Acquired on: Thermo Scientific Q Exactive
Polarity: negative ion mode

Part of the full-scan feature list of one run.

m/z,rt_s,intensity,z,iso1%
121.039,952,5.5e4,-,-
119.077,954,6.3e4,-,-
98.974,954,8.0e4,-,-
94.951,955,3.9e4,-,-
200.943,956,6.0e4,-,-
141.070,959,1.1e5,-,-
155.063,959,5.4e4,-,-
95.010,959,3.7e4,-,-
98.974,961,7.9e4,-,-
96.960,964,1.8e5,-,-
96.009,964,3.7e4,-,-
269.212,965,9.5e4,-,-
271.228,965,5.3e4,-,-
98.974,967,6.8e4,-,-
119.077,967,6.3e4,-,-
121.032,967,2.4e5,-,-
141.071,967,1.1e5,-,-
97.000,967,1.1e5,-,-
140.963,967,6.1e4,-,-
155.064,967,5.6e4,-,-
121.073,967,5.4e4,-,-
95.010,967,3.8e4,-,-
94.951,970,3.4e4,-,-
97.000,971,1.0e5,-,-
121.039,971,3.5e4,-,-
156.998,972,1.7e5,-,-
140.964,973,1.1e5,-,-
96.939,973,1.1e5,-,-
130.061,973,1.9e5,-,-
417.322,973,1.3e5,1,24
105.017,973,1.2e5,-,-
346.260,973,1.1e5,-,-
124.052,973,7.9e4,-,-
125.036,973,6.6e4,-,-
271.228,973,6.3e4,-,-
403.270,973,4.1e4,-,-
137.061,973,4.0e4,-,-
165.078,973,3.9e4,-,-
111.057,973,3.9e4,-,-
139.051,973,3.9e4,-,-
473.218,973,3.6e4,-,-
153.067,973,3.6e4,-,-
148.063,973,3.4e4,-,-
99.047,973,3.3e4,-,-
138.067,973,3.3e4,-,-
154.940,975,5.6e4,-,-
94.951,975,3.7e4,-,-
111.020,975,3.5e5,-,-
118.994,975,1.5e5,-,-
140.964,975,1.1e5,-,-
121.039,975,1.1e5,-,-
96.939,975,1.1e5,-,-
92.034,975,5.6e4,-,-
92.012,975,4.4e4,-,-
118.051,975,4.0e4,-,-
83.001,975,3.1e4,-,-
96.960,977,1.7e5,-,-
141.071,977,1.1e5,-,-
120.988,978,7.0e4,-,-
156.998,980,1.7e5,-,-
141.070,980,1.1e5,-,-
97.000,980,1.0e5,-,-
155.063,980,5.5e4,-,-
141.071,983,1.1e5,-,-
95.010,983,4.0e4,-,-
155.063,983,6.1e4,-,-
119.077,984,1.1e5,-,-
121.074,984,8.7e4,-,-
121.039,984,7.3e4,-,-
96.939,985,9.6e4,-,-
157.006,985,7.4e4,-,-
118.993,985,6.0e4,-,-
98.974,986,6.1e4,-,-
140.963,987,1.1e5,-,-
96.939,987,9.7e4,-,-
118.994,987,8.5e4,-,-
271.228,987,4.6e4,-,-
154.941,988,5.4e4,-,-
154.940,989,6.3e4,-,-
94.951,989,4.1e4,-,-
140.964,990,1.2e5,-,-
118.994,992,4.8e4,-,-
141.070,993,1.1e5,-,-
135.045,993,9.5e4,-,-
97.000,993,8.5e4,-,-
96.939,993,7.1e4,-,-
111.020,996,2.7e5,-,-
269.212,996,1.4e5,-,-
141.071,996,1.1e5,-,-
130.061,996,9.8e4,-,-
297.243,996,9.7e4,-,-
346.260,996,9.6e4,-,-
124.052,996,9.1e4,-,-
271.228,996,9.1e4,-,-
97.000,996,9.0e4,-,-
224.166,996,6.4e4,-,-
155.064,996,6.0e4,-,-
158.082,996,4.5e4,-,-
144.067,996,4.0e4,-,-
197.093,996,3.8e4,-,-
